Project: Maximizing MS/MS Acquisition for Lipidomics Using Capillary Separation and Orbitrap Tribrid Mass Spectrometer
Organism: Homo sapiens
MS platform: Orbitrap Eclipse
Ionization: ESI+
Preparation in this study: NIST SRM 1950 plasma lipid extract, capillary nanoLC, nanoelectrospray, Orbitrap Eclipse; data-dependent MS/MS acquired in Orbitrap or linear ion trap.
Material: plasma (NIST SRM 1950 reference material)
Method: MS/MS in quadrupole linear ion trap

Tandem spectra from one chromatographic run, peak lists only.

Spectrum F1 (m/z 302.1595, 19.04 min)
54.9400:9 67.0021:7 81.0370:12 82.9740:9 92.9600:9 99.0250:100 102.0870:44 105.0220:12 123.0601:23 141.0720:7 163.1110:17 201.9620:9 267.0060:7 284.0261:11

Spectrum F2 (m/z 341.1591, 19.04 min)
55.0261:8 57.0340:100 67.0770:10 69.0800:14 71.0571:63 81.1080:22 83.0991:19 85.1180:42 95.0760:37 97.0421:20 109.1210:22 111.1121:10 123.1510:10 285.3250:16

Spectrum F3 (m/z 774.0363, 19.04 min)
80.9990:10 83.1040:7 95.1300:12 100.0861:14 182.1770:7 235.2450:100 253.2141:76 256.1520:27 278.2460:10 296.1240:12 300.2780:11 314.3811:9 466.7920:7 508.8511:11

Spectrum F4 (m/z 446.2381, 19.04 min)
72.9950:25 91.0760:26 98.9621:43 119.0310:14 149.0021:21 167.0280:18 203.0541:36 204.0750:29 205.0231:21 326.0091:10 342.2141:12 359.1460:37 360.0221:100 390.1730:11

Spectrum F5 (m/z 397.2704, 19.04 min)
57.0191:50 69.1030:23 71.0591:23 81.0970:28 83.0181:26 85.0920:27 95.0490:39 97.1100:25 119.0520:56 140.0690:25 173.1020:23 285.1160:100 341.3040:66 379.3570:37

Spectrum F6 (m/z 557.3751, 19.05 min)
238.9930:3 295.0940:17 389.2291:9 445.2730:86 501.3330:100 557.3740:68

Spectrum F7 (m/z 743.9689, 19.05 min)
384.7491:29 412.9521:52 427.8020:32 441.7640:23 454.6650:60 469.7240:32 489.9140:59 496.8380:41 511.8300:93 525.9150:28 538.8710:100 578.9170:22 620.7191:45 621.0700:53

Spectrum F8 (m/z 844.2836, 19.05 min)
183.9880:79 237.2220:37 266.2750:42 293.1851:39 572.0040:62 628.0651:51 657.4810:40 661.5201:47 686.2740:37 699.8930:76 700.1960:100 714.0330:43 812.3520:40 826.4400:48

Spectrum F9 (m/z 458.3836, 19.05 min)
85.0740:11 109.1080:20 127.1530:100 153.0470:17 158.9910:16 181.0531:36 185.0571:10 199.0660:36 203.0830:40 308.3000:52 315.0961:10 381.2721:19 402.2640:45 440.4140:14

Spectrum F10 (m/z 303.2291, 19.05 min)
57.0041:21 81.0500:23 83.0341:25 99.0830:100 99.9630:61 109.1471:33 121.0530:29 135.0920:35 163.0070:22 175.1121:19 214.0401:21 243.2210:21 257.1780:23 285.0740:40

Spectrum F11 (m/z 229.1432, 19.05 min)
55.0160:6 69.0370:20 73.0390:4 83.0160:5 88.0870:5 99.9990:100 105.1220:3 107.9861:6 114.0500:15 115.0431:8

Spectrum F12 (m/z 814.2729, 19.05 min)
184.0720:100 263.2740:53 413.2981:25 571.8461:27 596.2180:21 598.0530:95 599.1830:15 653.7970:18 656.0830:81 656.7371:24 754.2061:77 755.4810:16 768.4380:20 796.5350:19
